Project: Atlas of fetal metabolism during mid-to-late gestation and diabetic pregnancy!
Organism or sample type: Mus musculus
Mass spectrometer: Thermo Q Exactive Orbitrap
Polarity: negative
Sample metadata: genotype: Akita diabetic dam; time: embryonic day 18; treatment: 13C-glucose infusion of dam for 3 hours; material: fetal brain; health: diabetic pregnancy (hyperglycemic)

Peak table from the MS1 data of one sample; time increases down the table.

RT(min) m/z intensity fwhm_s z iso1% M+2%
5.08 192.0322 1.0e5 51 - - -
5.08 74.0233 9.2e4 25 - - -
5.08 210.0431 6.0e4 31 - - -
5.08 146.0630 5.1e4 19 - - -
5.08 145.9976 5.0e4 22 - - -
5.08 146.0508 3.6e4 13 - - -
5.08 209.0229 2.9e4 22 - - -
5.08 166.0754 2.6e4 16 - - -
5.08 287.1243 2.4e4 25 - - -
5.08 357.1327 2.2e4 22 - - -
5.08 168.0266 2.2e4 19 - - -
5.08 322.0594 2.1e4 19 - - -
5.08 219.0975 2.0e4 19 - - -
5.08 168.0401 2.0e4 19 - - -
5.08 289.0549 2.0e4 28 - - -
5.08 415.0750 1.9e4 16 - - -
5.08 142.0649 1.8e4 13 - - -
5.13 429.1529 8.9e4 19 - - -
5.13 126.9036 6.0e4 22 - - -
5.13 320.0615 5.9e4 19 - - -
5.13 377.0469 5.6e4 22 - - -
5.13 407.1715 5.2e4 16 - - -
5.13 265.0565 4.7e4 22 - - -
5.13 176.0010 4.6e4 25 - - -
5.13 241.0377 3.9e4 22 - - -
5.13 116.0491 3.3e4 28 - - -
5.13 216.0981 3.1e4 19 - - -
5.13 392.1253 2.5e4 22 - - -
5.13 134.0268 2.3e4 13 - - -
5.13 404.1663 2.0e4 38 - - -
5.13 406.9014 1.6e4 19 - - -
5.13 259.0395 1.5e4 19 - - -
5.13 362.9687 1.4e4 16 - - -
5.13 339.0857 1.2e4 16 - - -
5.19 338.0722 1.5e5 19 1 15 26
5.19 125.0046 5.3e4 16 - - -
5.19 203.0491 4.2e4 19 - - -
5.19 124.9946 3.0e4 12 - - -
5.19 436.1512 2.9e4 19 - - -
5.19 185.0207 2.3e4 22 - - -
5.19 146.9720 1.9e4 16 - - -
5.19 204.0790 1.9e4 22 - - -
5.19 206.0764 1.7e4 12 - - -
5.19 114.9349 1.3e4 38 - - -
5.19 77.0131 1.2e4 28 - - -
5.24 199.0654 1.1e5 22 - - -
5.24 425.1087 1.1e5 19 1 15 -
5.24 230.1026 1.1e5 28 1 13 -
5.24 154.0496 5.2e4 31 - - -
5.24 315.0383 5.0e4 16 - - -
5.24 336.0777 4.9e4 16 - - -
5.24 299.0070 4.4e4 22 - - -
5.24 264.0873 3.8e4 25 - - -
5.24 467.1173 3.8e4 12 - - -
5.24 376.9330 3.7e4 19 - - -
5.24 348.0961 3.2e4 12 - - -
5.24 125.9895 3.1e4 22 - - -
5.24 329.0652 2.7e4 12 - - -
5.24 180.0323 2.7e4 19 - - -
5.24 346.0807 2.6e4 22 - - -
5.24 447.0905 2.4e4 19 - - -
5.24 365.1346 1.6e4 12 - - -
5.29 389.0841 2.0e5 16 - - -
5.29 199.0057 1.6e5 19 - - -
5.29 137.0342 1.2e5 28 - - -
5.29 199.0698 1.0e5 12 - - -
5.29 122.9744 8.3e4 76 - - -
5.29 155.0448 5.9e4 31 - - -
5.29 121.0492 5.6e4 28 - - -
5.29 347.0172 5.1e4 19 - - -
5.29 259.1294 4.9e4 28 - - -
5.29 337.0795 4.7e4 16 - - -
5.29 403.1110 4.7e4 16 - - -
5.29 125.0266 4.5e4 22 - - -
5.29 346.0900 4.4e4 16 - - -
5.29 379.0148 4.0e4 60 - - -
5.29 344.0744 2.7e4 12 - - -
5.29 124.9947 2.5e4 19 - - -
5.29 316.0334 2.4e4 22 - - -
5.29 636.1963 2.2e4 12 - - -
5.29 277.0143 1.7e4 19 - - -
5.29 297.0140 1.6e4 25 - - -
5.34 198.9620 1.6e5 28 - - -
5.34 325.0354 1.2e5 19 - - -
5.34 380.9878 1.1e5 28 1 12 -
5.34 373.0531 8.6e4 35 - - -
5.34 450.9790 7.7e4 25 - - -
5.34 80.9729 6.6e4 28 - - -
5.34 422.1426 6.4e4 22 - - -
5.34 199.0490 4.9e4 25 - - -
5.34 199.0739 4.1e4 31 - - -
5.34 239.0168 2.6e4 19 - - -
5.34 406.0722 2.4e4 13 - - -
5.34 224.0369 1.9e4 22 - - -
5.34 184.9683 1.7e4 47 - - -
5.34 286.9909 1.6e4 25 - - -
5.34 293.1138 1.6e4 25 - - -
5.34 156.1017 1.3e4 38 - - -
5.39 390.0794 1.6e5 31 1 18 -
5.39 407.0676 6.4e4 19 - - -
